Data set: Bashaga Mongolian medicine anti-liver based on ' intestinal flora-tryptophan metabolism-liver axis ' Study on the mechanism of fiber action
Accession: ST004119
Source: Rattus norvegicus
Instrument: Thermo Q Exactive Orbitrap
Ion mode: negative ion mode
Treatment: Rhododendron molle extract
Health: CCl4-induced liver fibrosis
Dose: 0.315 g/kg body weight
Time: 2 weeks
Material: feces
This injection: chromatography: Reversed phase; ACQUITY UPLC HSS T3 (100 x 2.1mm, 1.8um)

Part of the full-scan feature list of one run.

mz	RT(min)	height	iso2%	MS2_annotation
420.2502	6.40	1.2e6	-
321.2068	6.43	5.6e6	-
596.3222	6.43	2.1e6	9
286.0718	6.43	1.3e6	-
311.2226	6.50	3.0e6	2
239.1284	6.54	2.8e6	-
195.1382	6.54	2.3e6	-
293.1758	6.61	1.3e6	-
523.3094	6.61	1.1e6	-
459.3115	6.61	7.2e5	-
313.2383	6.65	3.1e6	-
447.3115	6.65	6.9e5	-
389.2695	6.72	6.5e6	3
438.2622	6.72	5.7e6	3
487.3426	6.72	9.1e5	-
457.3321	6.76	1.3e7	5
168.8860	6.76	1.4e6	-
116.9272	6.76	1.3e6	-
471.3112	6.80	3.3e6	-
535.2731	6.87	1.5e6	-
505.3533	6.87	1.2e6	-
195.9052	6.90	2.9e6	2
168.8860	6.90	1.4e6	-
476.2779	6.90	6.6e5	-
241.8985	6.94	5.6e6	-
243.8988	6.94	2.1e6	-
195.8100	6.94	1.6e6	-
146.9374	6.94	1.0e6	-
245.8944	6.94	8.1e5	-
190.9275	6.94	7.6e5	-
116.9272	6.98	1.7e6	-
279.2327	6.98	1.6e6	-
315.2540	7.01	3.7e6	-
335.2226	7.01	1.4e6	-
479.3011	7.05	1.1e7	-
433.2954	7.05	5.5e6	-
197.8071	7.05	2.3e6	-
564.3305	7.05	1.1e6	8
199.8041	7.05	1.0e6	-
579.2257	7.05	1.0e6	-
285.2068	7.09	1.4e6	-
588.3301	7.09	6.9e5	-
825.5881	7.12	2.3e6	-
849.6228	7.16	4.2e6	-
476.2778	7.16	2.0e6	-
537.2882	7.16	1.2e6	-
457.3315	7.16	8.9e5	-
557.3140	7.16	8.9e5	-
391.2851	7.19	6.5e8	4
783.5766	7.19	3.5e8	15
437.2903	7.19	4.6e7	4
307.1911	7.19	2.7e7	2
805.5586	7.19	1.9e7	13	C48H78NaO8-
491.2100	7.19	1.1e7	6
485.3266	7.19	9.5e6	-
427.2614	7.19	8.9e6	32
837.4936	7.19	8.2e6	14
580.3273	7.19	8.0e6	9
449.3269	7.19	6.1e6	-
836.4876	7.19	5.9e6	-
877.6180	7.19	5.3e6	20
459.2725	7.19	4.9e6	4
289.1806	7.19	3.2e6	-
972.6181	7.19	2.6e6	-
534.1918	7.19	1.8e6	-
841.6179	7.19	1.6e6	-
339.1995	7.19	1.3e6	-
483.2723	7.19	1.3e6	-
515.3035	7.19	1.2e6	-
391.4972	7.19	9.9e5	-
821.5331	7.19	8.8e5	-
195.8957	7.19	7.9e5	-
231.9310	7.19	6.7e5	-
165.0181	7.22	1.9e6	-
641.4628	7.22	1.3e6	-
471.3113	7.22	1.2e6	-
313.2381	7.22	1.2e6	-
454.2808	7.22	1.0e6	-
521.2932	7.22	7.5e5	-
474.2075	7.22	6.7e5	-
781.5611	7.26	1.0e7	-
476.2624	7.26	2.5e6	-
803.5433	7.26	1.4e6	-
910.6159	7.26	7.9e5	-
389.2696	7.29	2.6e7	-
315.2538	7.29	4.8e6	-
564.3305	7.29	8.5e5	-
425.2464	7.29	6.7e5	-
461.3270	7.33	1.2e6	-
483.3112	7.33	7.8e5	-
195.8100	7.36	1.6e6	-
523.3090	7.36	1.3e6	-
216.8760	7.36	9.0e5	-
214.8793	7.40	2.9e6	-
122.8928	7.40	1.4e6	-
168.8860	7.40	1.3e6	33
199.8041	7.40	8.8e5	-
455.3164	7.44	1.1e7	-
241.8985	7.44	3.9e6	-
195.9052	7.44	2.2e6	-
504.3691	7.44	2.0e6	6
415.2810	7.44	1.0e6	-
309.2068	7.44	8.6e5	-
473.3268	7.47	2.5e6	-
489.3218	7.47	1.0e6	-
538.3534	7.51	2.8e6	8
433.3319	7.58	2.5e6	5
461.3271	7.58	1.2e6	-
146.9374	7.58	1.0e6	-
349.2381	7.62	7.4e6	2
452.2780	7.65	7.8e6	4
271.2277	7.65	1.4e6	-
347.2225	7.65	9.1e5	-
311.2226	7.69	3.7e6	2
481.3532	7.69	8.1e5	7
540.3304	7.84	2.6e6	6
309.2069	7.87	1.5e6	-
471.3112	7.91	7.7e5	-
449.3270	7.98	5.1e6	5
295.2276	7.98	2.7e6	-
146.9377	7.98	8.6e5	-
566.3458	7.98	6.6e5	-
429.2966	8.02	9.3e5	-
455.3164	8.06	5.8e6	-
478.2935	8.06	1.6e6	-
576.3323	8.06	9.9e5	-
436.2829	8.09	1.3e6	-
373.2051	8.09	1.1e6	4
146.9374	8.09	1.0e6	-
457.3328	8.17	1.3e6	-
523.3109	8.17	1.0e6	-
363.2539	8.24	4.5e6	3
566.3456	8.24	1.4e6	5
190.9275	8.24	8.5e5	-
233.1542	8.27	2.0e6	-
373.2380	8.27	9.2e5	-
576.3324	8.31	1.0e6	-
313.2382	8.42	4.6e6	-
297.2431	8.46	1.2e7	2
328.2490	8.46	1.5e6	-
422.1081	8.46	6.5e5	51
397.1679	8.49	7.6e5	11
601.4102	8.49	6.7e5	-
407.3163	8.60	2.3e6	-
243.8989	8.64	4.3e6	-
245.8943	8.64	1.7e6	12
568.2172	8.64	9.9e5	58
604.1943	8.64	9.5e5	91
453.3008	8.68	9.0e5	-
385.2745	8.75	9.0e5	-
377.2693	8.82	1.6e7	3
457.3321	8.82	4.0e6	-
407.3163	8.82	2.3e6	-
349.2744	8.82	9.7e5	-
507.3168	8.82	7.8e5	-
477.1943	8.82	6.9e5	-
450.2681	8.82	6.6e5	-
375.2538	8.86	2.3e6	-
399.2533	8.89	1.8e6	-
432.2784	8.93	2.1e6	-
537.3271	8.93	1.8e6	7
279.2326	8.93	1.5e6	-
361.2746	8.93	8.6e5	-
328.0980	8.93	7.6e5	-
299.0953	8.96	7.5e5	-
257.2119	8.96	7.1e5	-
563.3428	9.00	9.2e5	-
342.2645	9.04	1.4e6	-
477.3581	9.04	9.3e5	-
271.2277	9.04	7.3e5	-
476.2778	9.07	7.6e5	-
475.2151	9.11	1.0e6	-
441.3006	9.15	1.5e6	-
269.2120	9.18	3.6e6	-
250.1444	9.18	7.5e5	-
480.3090	9.22	1.0e6	-
299.2588	9.25	7.3e7	2
399.1838	9.25	7.3e6	6
367.2460	9.25	2.3e6	-
403.2848	9.25	1.8e6	-
563.3428	9.25	1.7e6	-
418.1579	9.25	1.5e6	26
424.1236	9.25	1.1e6	68
460.1004	9.25	1.1e6	95
382.1813	9.25	1.1e6	-
446.3259	9.25	7.5e5	-
484.1614	9.29	9.4e5	8
491.3375	9.29	6.6e5	-
455.3163	9.32	9.9e5	-
134.8934	9.36	8.3e6	-
146.9648	9.36	6.6e6	-
353.2120	9.36	2.8e6	-
136.8904	9.36	2.7e6	-
135.8935	9.36	9.9e5	29
604.1943	9.36	9.1e5	89
568.2173	9.36	8.5e5	61
116.9196	9.36	6.8e5	-
391.2852	9.43	4.9e6	4
363.2903	9.43	3.5e6	3
389.2696	9.47	1.1e6	-
521.3326	9.50	1.6e6	-
433.3320	9.54	1.5e6	-
397.1684	9.58	1.4e6	-
375.2902	9.58	1.1e6	-
297.2432	9.58	8.0e5	-
469.3320	9.61	1.3e6	-
568.3615	9.61	7.7e5	7
295.2276	9.61	7.6e5	-
445.3320	9.65	4.5e6	-
477.3429	9.68	3.2e6	4
271.2278	9.72	9.5e6	-
455.3165	9.72	7.8e6	-
523.3038	9.72	6.7e5	-
521.3326	9.79	2.1e6	-
100.9322	9.79	1.0e6	-
418.2959	9.79	7.0e5	-
547.3485	9.83	1.2e6	-
435.3476	9.87	2.0e6	4
265.1477	9.87	1.2e6	4
389.3059	9.90	1.4e6	5
405.3006	9.97	1.2e7	4
403.2850	9.97	2.0e6	-
116.9197	9.97	9.5e5	-
505.2262	9.97	7.6e5	-
297.2432	10.01	4.6e6	2
377.3058	10.05	1.7e6	-
453.1947	10.05	1.1e6	-
455.3165	10.05	1.0e6	-
547.3484	10.08	3.8e6	6
564.3382	10.08	7.4e5	7
136.8904	10.12	1.7e6	-
377.1422	10.15	3.1e6	-
297.1527	10.19	1.5e6	5
439.2849	10.19	8.8e5	-
469.3319	10.19	7.5e5	-
271.2277	10.23	9.3e6	1
285.2433	10.26	6.6e6	2
116.9198	10.26	1.3e6	-
453.1947	10.26	7.1e5	-
340.2853	10.26	6.8e5	-
385.1686	10.26	6.5e5	-
136.8904	10.30	1.4e6	-
623.4158	10.30	8.8e5	-
434.2907	10.34	1.9e6	4
541.2258	10.34	1.1e6	-
441.3007	10.37	9.1e6	4
327.1266	10.37	2.2e6	-
117.9273	10.37	1.6e6	-
216.8531	10.41	7.2e5	-
434.2730	10.44	1.5e6	-
427.1576	10.52	1.8e6	-
297.2431	10.52	8.7e5	-
417.3008	10.55	1.6e6	-
391.3214	10.59	1.0e7	4
491.2467	10.59	1.5e6	-
388.2854	10.59	1.3e6	-
437.3268	10.59	8.5e5	-
353.1422	10.62	8.5e5	-
354.3010	10.66	1.4e6	-
339.2325	10.69	8.0e7	3
163.1107	10.69	7.1e5	-
403.1577	10.73	1.8e6	4
426.3011	10.73	7.5e5	-
392.3164	10.80	1.1e6	-
341.1421	10.83	1.0e7	2
128.0089	10.83	2.5e6	-
426.1198	10.83	1.1e6	-
112.9843	10.83	7.6e5	-
100.9322	10.87	3.8e6	-
465.3039	10.87	7.0e5	-
411.2204	10.87	6.6e5	-
136.8904	10.91	3.0e6	-
429.1733	10.91	2.0e6	-
455.3162	10.91	1.2e6	-
631.5258	10.91	8.6e5	9
379.1578	10.94	3.2e7	3
116.9271	10.94	2.9e7	2
117.9273	10.94	3.3e6	-
383.3163	10.94	2.6e6	3
464.1352	10.94	2.2e6	4
377.1633	10.94	1.7e6	-
455.2103	10.94	1.5e6	-
113.9249	10.94	1.5e6	-
517.2621	10.94	1.3e6	-
132.9222	10.94	1.3e6	-
114.9327	10.94	1.3e6	-
117.9177	10.94	1.1e6	-
549.3639	10.94	1.1e6	-
135.8935	10.94	1.0e6	-
431.3161	10.98	2.8e6	-
531.2413	10.98	1.0e6	-
575.2675	10.98	1.0e6	-
475.3425	11.01	1.4e6	-
299.2588	11.09	9.6e5	-
402.3010	11.34	7.0e5	-
201.9052	11.37	7.9e5	-
312.8359	11.37	6.6e5	8
161.9124	11.41	1.0e6	-
368.3165	11.41	8.9e5	-
200.8580	11.48	1.9e6	-
149.9933	11.48	6.7e5	-
445.3319	11.52	4.6e6	-
132.8989	11.52	8.6e5	-
113.9249	11.55	1.2e6	-
545.2570	11.55	8.4e5	-
134.8934	11.59	3.0e7	-
136.8904	11.59	1.0e7	-
135.8935	11.59	3.3e6	35
132.9222	11.59	1.5e6	-
234.8193	11.59	8.9e5	-
627.2074	11.59	8.5e5	-
535.2727	11.59	6.6e5	-
115.9194	11.62	3.8e7	-
116.9271	11.62	1.4e7	-
355.1579	11.62	5.1e6	-
116.9196	11.62	4.5e6	-
135.9697	11.62	1.5e6	-
440.1354	11.62	9.8e5	-
144.9222	11.66	7.0e6	3
100.9322	11.66	5.5e6	-
117.9177	11.66	1.1e6	-
101.9323	11.66	7.3e5	-
419.3528	11.73	3.7e6	3
146.9647	11.84	3.3e7	1
381.1734	11.84	1.6e7	3
136.8904	11.84	6.8e6	-
466.1508	11.84	3.9e6	-
135.9697	11.84	3.3e6	-
165.0182	11.84	1.8e6	-
525.2673	11.84	1.1e6	-
249.9965	11.84	7.3e5	-
379.1789	11.84	7.3e5	-
625.1921	11.84	6.9e5	14
162.9126	11.84	6.9e5	-
161.9125	11.87	5.1e6	-
132.9222	12.02	1.0e6	-
200.8580	12.05	1.2e6	-
149.9933	12.09	2.3e6	-
459.3476	12.09	1.2e6	-
397.3318	12.19	9.2e5	-
149.9933	12.30	3.6e6	-
135.9697	12.34	3.4e6	-
149.9933	12.55	5.9e6	-
105.9590	12.59	2.1e6	-
297.2431	12.59	7.5e5	-
135.9697	12.63	4.9e6	5
397.3319	12.63	7.3e5	-
423.3478	12.66	1.2e6	-
113.9249	12.70	7.5e5	-
105.9590	12.88	1.1e6	-
